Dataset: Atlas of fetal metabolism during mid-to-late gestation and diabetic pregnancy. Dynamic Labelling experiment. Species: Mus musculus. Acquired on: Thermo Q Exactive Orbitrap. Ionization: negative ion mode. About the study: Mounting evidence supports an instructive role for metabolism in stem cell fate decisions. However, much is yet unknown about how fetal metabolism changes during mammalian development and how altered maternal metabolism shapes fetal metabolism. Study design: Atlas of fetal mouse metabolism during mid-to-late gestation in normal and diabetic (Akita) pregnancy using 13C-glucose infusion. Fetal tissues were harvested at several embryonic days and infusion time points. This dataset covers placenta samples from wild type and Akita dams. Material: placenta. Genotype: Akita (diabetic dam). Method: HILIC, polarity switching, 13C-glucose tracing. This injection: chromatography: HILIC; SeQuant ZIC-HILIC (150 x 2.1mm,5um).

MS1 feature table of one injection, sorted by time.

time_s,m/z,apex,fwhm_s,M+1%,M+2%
1287,94.9916,2.0e6,72,-,-
1287,154.9583,8.3e5,170,-,-
1320,166.0530,2.0e6,36,-,-
1340,166.0529,2.1e6,20,-,-
1340,94.9915,2.0e6,13,-,-
1350,120.9708,3.8e5,409,-,-
1359,94.9792,3.1e6,16,-,-
1359,122.9660,1.2e6,13,-,-
1369,122.0345,5.0e5,148,6,10
1369,148.0501,4.7e5,226,8,-
1369,98.0233,3.7e5,177,-,-
1369,125.0341,3.0e5,148,-,-
1369,718.7578,2.8e5,20,-,-
1369,111.0185,2.7e5,148,-,-
1369,108.0188,2.6e5,134,-,-
1369,113.0341,2.2e5,131,-,-
1369,632.7900,2.2e5,20,-,-
1369,99.0185,2.1e5,134,-,-
1369,96.0076,2.1e5,102,-,-
1373,100.9841,2.6e6,44,1,1
1373,109.0393,1.5e6,193,5,-
1373,83.0236,1.1e6,151,3,-
1373,184.9665,8.3e5,37,-,-
1373,612.7938,6.5e5,20,7,-
1373,506.8298,5.1e5,68,6,-
1373,347.8842,4.8e5,23,-,-
1373,134.0345,4.7e5,151,-,-
1373,367.8803,4.6e5,23,14,-
1373,824.7222,4.5e5,20,8,-
1373,136.0501,4.1e5,151,6,7
1373,91.0287,3.7e5,203,-,-
1373,107.0236,3.5e5,135,-,-
1373,546.8222,3.2e5,23,-,-
1373,105.0444,3.1e5,259,-,-
1373,86.0233,3.0e5,138,-,-
1373,930.6861,2.9e5,20,-,-
1373,121.0392,2.9e5,144,-,-
1373,137.0341,2.8e5,134,-,-
1373,95.0236,2.7e5,131,-,-
1373,110.0345,2.3e5,180,-,-
1373,119.0236,2.3e5,108,-,-
1373,130.0396,2.3e5,285,-,-
1373,144.9739,2.2e5,27,-,-
1373,685.7721,2.2e5,17,-,-
1373,82.0284,2.2e5,229,-,-
1376,162.9586,1.5e7,20,1,1
1376,228.9307,1.3e7,26,2,1
1376,122.9661,8.9e6,30,1,1
1376,188.9379,5.7e6,30,2,1
1376,334.8949,4.5e6,30,4,2
1376,294.9024,3.6e6,26,4,2
1376,140.9766,3.4e6,47,1,1
1376,400.8662,3.2e6,47,5,2
1376,268.9234,2.2e6,20,2,1
1376,106.0396,2.0e6,340,5,-
1376,206.9486,1.9e6,47,2,-
1376,277.9236,1.2e6,228,4,-
1376,312.9131,1.2e6,37,3,2
1376,440.8586,1.1e6,44,5,3
1376,171.9589,9.8e5,218,-,-
1376,166.9558,8.6e5,23,-,-
1376,96.9868,7.1e5,23,-,-
1376,132.0552,4.8e5,340,7,-
1376,107.0349,3.5e5,419,-,-
1376,145.9820,3.2e5,64,-,-
1376,202.9512,2.4e5,20,-,-
1380,255.2319,6.1e6,13,17,-
1380,283.2632,5.4e6,13,17,-
1380,325.1830,3.0e6,13,18,-
1380,311.1675,2.4e6,13,16,-
1380,339.1984,8.9e5,10,22,-
1380,116.9270,5.5e5,13,-,-
1380,194.9045,3.6e5,13,-,-
1380,170.9954,3.1e5,17,-,-
1380,281.2475,3.0e5,10,-,-
1380,148.9510,2.4e5,10,-,-
1383,94.9791,1.6e7,20,-,-
1383,166.0529,4.5e6,47,-,-
1383,76.9686,3.7e6,17,-,-
1383,135.9436,1.7e6,17,4,39
1383,235.1202,9.5e5,13,-,-
1383,95.9787,7.7e5,17,-,-
1383,134.9716,7.4e5,17,-,-
1383,96.9759,5.3e5,17,-,-
1383,154.9582,5.0e5,17,-,-
1383,136.9414,3.0e5,10,-,-
1383,206.0455,2.9e5,30,-,-
1383,172.9688,2.8e5,13,-,-
1383,254.9181,2.8e5,13,-,-
1383,312.0100,2.8e5,23,-,-
1383,194.9509,2.7e5,17,-,-
1383,250.9465,2.3e5,13,-,-
1389,336.3259,3.4e5,13,23,-
1389,205.1585,2.3e5,13,-,-
1437,135.9436,6.2e5,75,-,-
1506,166.0529,2.0e6,65,-,-
